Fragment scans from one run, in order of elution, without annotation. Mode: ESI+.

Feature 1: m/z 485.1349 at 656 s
<peaks>
169.0708;0.090
197.0601;1.000
198.0204;0.066
217.2175;0.084
233.0969;0.168
289.1653;0.709
290.1866;0.087
301.1962;0.064
353.0700;0.097
371.1001;0.049
465.2885;0.066
466.2937;0.087
467.2702;0.129
468.1673;0.051
</peaks>

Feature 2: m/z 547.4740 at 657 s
<peaks>
347.1654;0.044
449.1681;0.042
483.2533;0.073
484.2477;0.079
485.2100;0.044
501.2458;0.181
502.1873;0.086
503.3043;0.056
511.2420;0.143
512.1394;0.052
528.2716;0.049
529.2155;1.000
530.1844;0.258
531.2419;0.048
</peaks>

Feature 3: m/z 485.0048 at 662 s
<peaks>
197.0708;0.289
233.1103;0.499
235.0914;1.000
236.0905;0.089
289.1527;0.235
409.2672;0.075
412.2658;0.068
427.2699;0.093
439.2560;0.090
455.3316;0.078
465.2422;0.202
466.2486;0.110
467.2560;0.548
468.2974;0.145
</peaks>

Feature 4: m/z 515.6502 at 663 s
<peaks>
343.1957;0.086
359.2504;0.099
360.2398;0.147
361.2250;0.667
362.2157;0.153
451.2557;0.049
469.2692;0.223
470.2407;0.049
471.3027;0.259
472.3158;0.085
479.2106;0.094
497.2556;1.000
498.2380;0.330
499.2802;0.046
</peaks>

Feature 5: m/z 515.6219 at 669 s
<peaks>
343.2107;0.103
359.2322;0.090
360.1962;0.136
361.2058;0.464
362.2241;0.117
451.2990;0.063
469.2670;0.186
470.2851;0.081
471.2594;0.223
472.3266;0.084
496.3505;0.078
497.2484;1.000
498.2696;0.302
499.2283;0.145
</peaks>

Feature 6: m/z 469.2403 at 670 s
<peaks>
139.1157;0.092
193.0299;0.113
233.0394;0.170
235.1719;0.153
249.1399;0.110
343.1934;0.085
381.2200;0.099
385.2231;0.369
386.3062;0.197
423.2576;0.133
450.2925;0.149
451.3118;1.000
452.2916;0.459
467.1888;0.499
</peaks>

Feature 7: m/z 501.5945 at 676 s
<peaks>
181.0488;0.036
217.0320;0.032
295.1266;0.035
317.1313;0.065
370.1593;0.049
402.1733;0.041
445.3219;0.033
454.2868;0.083
457.3633;0.091
471.2878;0.054
482.3436;0.137
483.2538;1.000
484.2318;0.191
485.2880;0.156
</peaks>

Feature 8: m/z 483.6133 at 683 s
<peaks>
173.0595;0.117
183.0370;1.000
207.0842;0.129
219.1712;0.130
233.1114;0.679
247.1862;0.134
275.2166;0.117
303.2354;0.139
385.1655;0.159
409.1768;0.166
439.1957;0.226
465.2664;0.823
466.2511;0.367
467.2024;0.183
</peaks>

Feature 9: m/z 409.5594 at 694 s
<peaks>
185.1308;0.111
213.1353;0.280
249.1604;0.109
263.1322;0.155
265.1920;0.149
267.1448;1.000
268.1277;0.180
295.1539;0.118
307.1669;0.138
309.1563;0.542
310.1812;0.127
321.1540;0.295
322.1651;0.153
391.2809;0.221
</peaks>

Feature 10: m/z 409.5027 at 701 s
<peaks>
213.0580;0.265
251.1485;0.159
263.2019;0.204
265.1736;0.148
267.1696;1.000
268.1261;0.164
283.1606;0.142
284.1346;0.132
295.1791;0.156
309.1552;0.559
321.1499;0.354
334.1404;0.147
335.0948;0.162
391.2620;0.314
</peaks>

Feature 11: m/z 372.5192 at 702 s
<peaks>
116.1333;0.539
126.8973;0.055
261.1015;0.033
265.2516;0.042
282.2565;0.280
283.3100;0.100
287.2093;0.035
300.2474;1.000
301.1978;0.209
310.2718;0.032
336.2786;0.089
354.3491;0.405
355.1422;0.094
355.3244;0.055
</peaks>

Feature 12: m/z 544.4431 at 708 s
<peaks>
173.1080;0.068
175.0907;0.101
195.2382;0.048
199.0753;0.052
269.1898;0.107
377.2831;1.000
378.2979;0.332
393.3593;0.234
394.3078;0.064
411.2489;0.178
412.3590;0.051
501.2040;0.073
527.3550;0.068
528.2520;0.046
</peaks>

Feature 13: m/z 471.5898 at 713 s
<peaks>
179.0761;0.229
193.1208;0.281
235.1605;0.152
331.1288;0.149
345.1598;0.324
383.2549;0.117
397.2936;0.083
401.2413;1.000
402.2782;0.255
415.2567;0.889
416.2328;0.235
443.3107;0.100
453.3176;0.288
455.1866;0.099
</peaks>

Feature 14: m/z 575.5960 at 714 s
<peaks>
189.0532;0.150
245.2370;0.145
259.1467;0.136
301.1782;0.259
449.4600;0.161
511.2233;0.198
512.1746;0.201
513.1994;0.259
538.4815;0.611
539.5737;0.227
556.4182;1.000
556.6720;0.178
557.5394;0.257
558.4620;0.220
</peaks>

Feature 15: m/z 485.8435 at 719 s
<peaks>
193.0992;0.245
249.1625;0.538
355.1389;0.233
369.1682;0.431
370.1697;0.159
397.2137;0.160
411.2436;1.000
412.2681;0.268
415.2209;0.180
425.2588;0.216
429.2217;0.363
467.3056;0.447
468.2718;0.137
469.3622;0.261
</peaks>

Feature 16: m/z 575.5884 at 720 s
<peaks>
259.1958;0.169
261.0884;0.139
274.1509;0.080
276.2466;0.219
280.2377;0.327
376.3308;0.079
394.1875;0.125
538.5006;0.501
539.3955;0.249
556.5116;1.000
557.1861;0.124
557.4833;0.460
558.2683;0.081
559.2537;0.176
</peaks>

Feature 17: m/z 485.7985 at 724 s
<peaks>
193.1212;0.188
235.1416;1.000
237.1533;0.114
249.1837;0.323
355.1947;0.258
369.1532;0.348
411.2174;0.629
412.2354;0.198
415.2181;0.110
425.2687;0.178
429.2431;0.212
467.3626;0.465
468.3669;0.138
469.2919;0.257
</peaks>

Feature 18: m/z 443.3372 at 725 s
<peaks>
265.1837;0.174
271.1897;0.195
281.1923;0.090
299.1160;0.213
301.1372;0.095
335.1957;0.093
353.1913;0.093
405.2697;0.222
406.3589;0.108
407.2397;0.172
423.2558;1.000
424.2374;0.287
425.2755;0.745
426.3054;0.161
</peaks>

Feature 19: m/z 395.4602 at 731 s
<peaks>
251.1691;0.300
253.1578;0.128
269.1674;0.486
270.1829;0.074
271.2021;0.107
283.1707;0.088
293.1926;0.413
294.1612;0.098
307.2172;0.169
311.1935;1.000
312.1987;0.215
325.2084;0.194
377.2522;0.810
378.2617;0.198
</peaks>

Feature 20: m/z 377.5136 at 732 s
<peaks>
142.0786;0.118
157.1146;0.542
159.1140;0.834
171.0734;1.000
183.0978;0.109
185.1051;0.121
197.0925;0.396
199.1378;0.119
211.1288;0.140
237.1008;0.139
251.0733;0.298
253.1729;0.387
254.1203;0.092
293.1642;0.304
</peaks>

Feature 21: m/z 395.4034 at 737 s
<peaks>
241.1182;0.086
251.1294;0.320
269.1619;0.361
271.1000;0.123
283.2024;0.101
293.2065;0.329
307.1440;0.133
311.1953;1.000
312.2135;0.155
321.1863;0.093
325.1843;0.211
335.2520;0.080
377.3369;0.811
378.2946;0.107
</peaks>

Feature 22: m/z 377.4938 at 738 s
<peaks>
157.0645;0.951
159.1124;0.918
160.0518;0.121
161.0547;0.108
171.0789;1.000
172.0735;0.136
183.0516;0.181
185.0922;0.147
197.1409;0.383
211.1524;0.160
251.1520;0.447
253.1076;0.379
279.2495;0.156
293.1349;0.203
</peaks>

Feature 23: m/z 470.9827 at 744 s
<peaks>
179.1134;0.094
193.0945;0.140
233.0558;1.000
234.0458;0.133
235.1865;0.217
331.1719;0.107
345.1606;0.177
401.2502;0.564
402.2376;0.107
415.2371;0.563
416.2889;0.150
425.3073;0.178
453.3193;0.730
454.3046;0.209
</peaks>

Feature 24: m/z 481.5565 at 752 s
<peaks>
181.0217;0.068
283.1462;0.121
310.2035;0.087
355.1814;1.000
356.2066;0.105
365.2067;0.073
411.3063;0.132
422.2690;0.080
435.2050;0.073
448.1453;0.080
462.0555;0.168
463.3521;0.167
464.4282;0.065
465.2996;0.195
</peaks>

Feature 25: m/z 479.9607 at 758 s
<peaks>
303.1115;0.067
308.2271;0.025
318.0484;0.042
319.0456;0.050
355.1018;0.023
384.1736;0.023
433.2791;0.224
434.2668;0.066
443.2303;0.557
444.2476;0.108
445.0804;0.031
461.2252;1.000
462.2280;0.408
463.2508;0.100
</peaks>

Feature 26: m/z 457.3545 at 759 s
<peaks>
203.1059;0.048
230.0201;0.068
244.1289;0.057
245.0715;0.145
247.0594;0.173
297.1115;0.192
337.0858;0.054
351.1837;0.065
369.1747;0.057
411.2621;0.109
421.1939;0.734
422.2034;0.195
439.2437;1.000
440.2394;0.208
</peaks>

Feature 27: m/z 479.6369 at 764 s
<peaks>
308.3033;0.086
311.1369;0.064
355.1739;0.059
371.1598;0.097
373.1891;0.058
415.2109;0.067
433.2484;0.212
435.2409;0.082
443.2402;0.396
444.2124;0.069
453.3236;0.072
461.2002;1.000
462.2311;0.375
463.1729;0.073
</peaks>

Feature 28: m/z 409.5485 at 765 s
<peaks>
187.0772;0.375
267.1192;0.330
283.1804;0.397
285.1726;0.340
307.1122;0.180
321.1845;0.249
325.2070;0.173
339.1530;0.499
351.1941;0.248
381.3202;0.446
382.2350;0.172
391.2843;1.000
392.2607;0.251
393.2116;0.237
</peaks>

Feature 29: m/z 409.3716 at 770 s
<peaks>
201.1066;0.186
209.0446;0.242
243.1026;0.430
267.1752;0.670
269.1187;0.236
281.1298;0.214
283.1227;0.364
284.1314;0.885
285.1247;1.000
309.2014;0.194
325.1578;0.366
351.2408;0.284
365.2372;0.209
391.2773;0.655
</peaks>

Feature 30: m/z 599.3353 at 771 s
<peaks>
285.0811;0.193
465.2105;0.158
499.1867;0.123
525.2485;0.139
537.3545;0.129
555.2554;0.373
556.2449;0.120
557.0801;0.150
579.2476;0.168
580.2537;0.511
580.8499;0.126
581.3126;1.000
582.2775;0.392
583.2896;0.161
</peaks>

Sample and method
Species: Fungi
Instrument: amaZon X
Preparation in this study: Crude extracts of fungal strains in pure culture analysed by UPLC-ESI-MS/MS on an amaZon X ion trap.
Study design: Crude extracts of many fungal strains isolated from plant root endosphere were profiled by UPLC-ESI-MS/MS for chemotaxonomy. Each run is a different strain in pure culture.
Sample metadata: material: crude extract of pure fungal culture; setting: root endosphere isolate; method: UPLC-ESI-MS/MS, amaZon X
Study: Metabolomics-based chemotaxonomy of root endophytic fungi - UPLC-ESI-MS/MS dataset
